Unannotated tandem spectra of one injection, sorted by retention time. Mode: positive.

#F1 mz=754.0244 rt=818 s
strong (>30%): 309.279
medium (5-30%): 166.133 189.164 211.107 306.018 310.281 372.249 413.273 420.884 441.295 751.538 751.650 752.042 754.022

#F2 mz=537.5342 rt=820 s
strong (>30%): 254.250 281.298 282.281 283.279 299.310 310.305 537.535
medium (5-30%): 141.093 153.891 300.310 321.136 491.374 520.500 535.376

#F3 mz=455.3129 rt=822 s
strong (>30%): 453.358 455.314
medium (5-30%): 110.108 133.098 136.106 171.101 184.884 226.953 234.928 239.250 315.179 327.066 402.982 452.505

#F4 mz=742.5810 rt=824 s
strong (>30%): 447.294 742.582
medium (5-30%): 120.081 150.129 173.079 217.101 263.239 283.258 309.278 427.796 472.899 511.376 738.643 740.570

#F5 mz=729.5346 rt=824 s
strong (>30%): 309.278 310.281
medium (5-30%): 137.135 272.262 283.262 311.289 587.533 589.561 590.487 678.145 725.534 726.638 727.521 727.569

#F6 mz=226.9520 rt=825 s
strong (>30%): 119.081 127.073 128.144 130.965 145.077 158.965 166.166 175.991 202.987 209.133 212.076
medium (5-30%): 168.040 186.886 214.104

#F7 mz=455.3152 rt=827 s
strong (>30%): 455.317
medium (5-30%): 99.045 113.133 150.134 157.104 184.889 228.225 256.297 261.270 391.199 452.375 452.486
weak (<5%): 202.989 446.240

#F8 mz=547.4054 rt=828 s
strong (>30%): 547.406
medium (5-30%): 105.071 168.181 199.124 211.188 220.176 247.172 247.828 298.343 379.220 433.344 545.413 545.448 545.507

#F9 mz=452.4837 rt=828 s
strong (>30%): 452.481
medium (5-30%): 108.049 133.105 135.115 141.987 153.066 163.036 173.079 184.893 228.235 229.232 232.985 283.265 284.275

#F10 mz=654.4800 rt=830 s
strong (>30%): 654.473
medium (5-30%): 115.076 125.094 150.127 175.131 198.121 279.164 309.295 341.260 399.208 486.293 487.299 610.989 652.474

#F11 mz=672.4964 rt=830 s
strong (>30%): 283.262 284.266 309.276 310.276 672.492
medium (5-30%): 109.109 155.201 163.148 216.920 222.124 227.202 257.165 359.209 669.471

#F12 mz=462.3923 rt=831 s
strong (>30%): 462.391
medium (5-30%): 113.130 132.987 158.970 173.078 225.097 226.949 231.214 235.910 268.285 325.127 372.229 459.406 460.418

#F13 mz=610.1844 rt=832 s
strong (>30%): 149.044 167.054 239.095 285.009 299.062 355.072 356.069 610.184
medium (5-30%): 221.080 266.995 287.017 300.061 357.068 371.103

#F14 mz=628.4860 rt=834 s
strong (>30%): 560.502 561.503
medium (5-30%): 117.089 133.158 215.137 265.191 427.261 485.345 489.285 497.823 562.517 625.554 626.493 628.483

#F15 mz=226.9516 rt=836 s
strong (>30%): 90.974 128.148 156.952 158.963 170.105 175.145 184.206 210.186 225.115
medium (5-30%): 167.139

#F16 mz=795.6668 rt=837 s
strong (>30%): 483.354 484.358
medium (5-30%): 115.073 117.090 150.127 175.133 231.162 309.281 485.361 505.335 747.525 778.643 779.649 793.589

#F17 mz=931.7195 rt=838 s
strong (>30%): 133.084 277.210 647.438 648.440 793.577 931.712
medium (5-30%): 177.109 233.185 253.151 283.263 322.252 914.690 915.686 927.634

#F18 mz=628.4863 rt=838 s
strong (>30%): 560.500 561.503
medium (5-30%): 123.114 181.142 244.171 255.234 263.236 297.210 322.255 485.849 585.521 593.518 625.963 628.488

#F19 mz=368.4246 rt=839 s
strong (>30%): 368.424
medium (5-30%): 107.964 156.143 175.038 177.164 212.116 226.211 311.088 312.151 324.225 324.372 327.194 352.314 366.372

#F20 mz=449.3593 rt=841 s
strong (>30%): 149.023 449.361
medium (5-30%): 107.965 141.165 148.930 150.025 166.073 167.030 167.061 168.045 183.108 188.047 315.228 447.342

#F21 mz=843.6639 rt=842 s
strong (>30%): 559.383 560.385 826.639
medium (5-30%): 121.063 133.085 147.078 177.111 233.187 277.217 278.218 561.391 827.643 828.633 843.667

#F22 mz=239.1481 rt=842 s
strong (>30%): 125.092 133.082 139.109 152.115 174.081 180.083 181.161 181.178 184.131 195.121 196.116 217.013 237.135 237.200

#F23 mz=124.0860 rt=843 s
strong (>30%): 122.095 124.085
medium (5-30%): 106.064 106.968 107.062 120.074 121.086 121.969

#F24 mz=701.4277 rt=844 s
strong (>30%): 701.432
medium (5-30%): 123.037 184.069 283.263 309.276 310.287 467.315 626.688 633.512 668.441 698.973 699.048 699.544 699.633

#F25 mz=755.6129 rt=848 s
strong (>30%): 471.330
medium (5-30%): 121.064 133.086 135.081 165.092 177.109 191.107 233.186 309.277 359.209 472.333 738.591 739.593 753.012

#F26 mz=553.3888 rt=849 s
strong (>30%): 550.627 551.628 553.387
medium (5-30%): 137.133 197.987 226.261 237.151 313.099 313.181 492.549 539.401 550.744 551.425 551.467

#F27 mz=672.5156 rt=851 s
strong (>30%): 672.515
medium (5-30%): 109.103 157.110 283.267 308.264 310.285 311.290 325.220 347.757 405.267 604.523 652.546 668.942 668.983

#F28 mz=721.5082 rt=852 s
strong (>30%): 439.204 495.267 496.267 551.330 663.452 664.459 721.508
medium (5-30%): 440.208 498.273 552.324 569.380 607.398 685.438 719.434

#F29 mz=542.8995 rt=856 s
strong (>30%): 398.278 398.778 542.898
medium (5-30%): 163.925 186.124 264.269 274.210 293.172 313.202 331.218 371.239 443.391 487.349 540.547

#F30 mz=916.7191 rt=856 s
strong (>30%): 309.282 310.283 600.441 621.429 913.602 914.595 916.715
medium (5-30%): 239.153 252.237 307.262 599.439 601.476 907.692 914.705

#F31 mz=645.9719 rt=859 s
strong (>30%): 309.279
medium (5-30%): 135.114 281.198 310.282 402.336 430.300 441.214 486.841 489.309 643.501 643.562 643.965 643.976 645.977

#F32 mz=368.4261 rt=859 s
strong (>30%): 368.426
medium (5-30%): 109.103 140.150 145.103 147.116 164.104 170.162 173.126 239.143 241.158 247.244 249.258 366.149 366.236

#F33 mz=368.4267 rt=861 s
strong (>30%): 368.428
medium (5-30%): 109.103 158.155 175.952 201.164 244.190 256.959 279.285 301.193 365.887 366.225 366.260 366.366 366.762

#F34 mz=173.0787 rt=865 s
strong (>30%): 173.079
medium (5-30%): 104.055 118.066 124.848 131.070 133.078 134.096 135.099 145.077 146.089 157.099 158.097 159.091 171.061

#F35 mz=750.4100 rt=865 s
strong (>30%): 150.128 709.384 710.387 711.385
medium (5-30%): 151.130 313.274 685.440 686.441 696.353 712.390 713.401 748.569
weak (<5%): 693.349 746.408

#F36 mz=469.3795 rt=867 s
strong (>30%): 469.381
medium (5-30%): 140.070 149.127 173.079 261.163 287.160 287.182 409.281 423.306 427.213 466.532 467.352 467.549
weak (<5%): 466.516

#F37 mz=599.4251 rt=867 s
strong (>30%): 150.127
medium (5-30%): 121.100 151.133 233.174 241.109 248.164 263.047 313.326 375.176 431.236 444.951 445.773 487.296 597.467

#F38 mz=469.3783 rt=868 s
strong (>30%): 469.379
medium (5-30%): 207.097 265.965 269.253 287.175 288.171 289.181 301.106 333.058 377.190 450.419 466.535 467.369 467.479

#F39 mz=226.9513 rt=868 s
strong (>30%): 96.078 144.079 148.087 153.076 158.964 167.141 170.151 185.107 201.056 225.205 225.261

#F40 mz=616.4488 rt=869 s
strong (>30%): 319.110 375.169 487.299 488.296 599.417
medium (5-30%): 206.136 302.723 376.176 431.236 432.230 487.369 557.170 608.451 613.538

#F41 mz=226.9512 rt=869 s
strong (>30%): 46.056 90.974 111.116 140.119 150.126 158.966 159.964 170.107 173.115 176.968 187.999 188.129
medium (5-30%): 159.191 209.121

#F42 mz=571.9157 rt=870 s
strong (>30%): 427.296 571.915
medium (5-30%): 117.085 122.073 141.159 146.983 150.126 186.133 193.150 215.142 244.158 314.195 427.801 568.585

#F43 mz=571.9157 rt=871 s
strong (>30%): 215.140 427.804 571.915
medium (5-30%): 124.089 186.126 243.935 273.184 283.261 320.178 331.746 371.234 401.941 427.297 427.340

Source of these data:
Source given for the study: mixed oral bacterial isolates
Mass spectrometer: maXis
This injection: material: biofilm extract
Dataset: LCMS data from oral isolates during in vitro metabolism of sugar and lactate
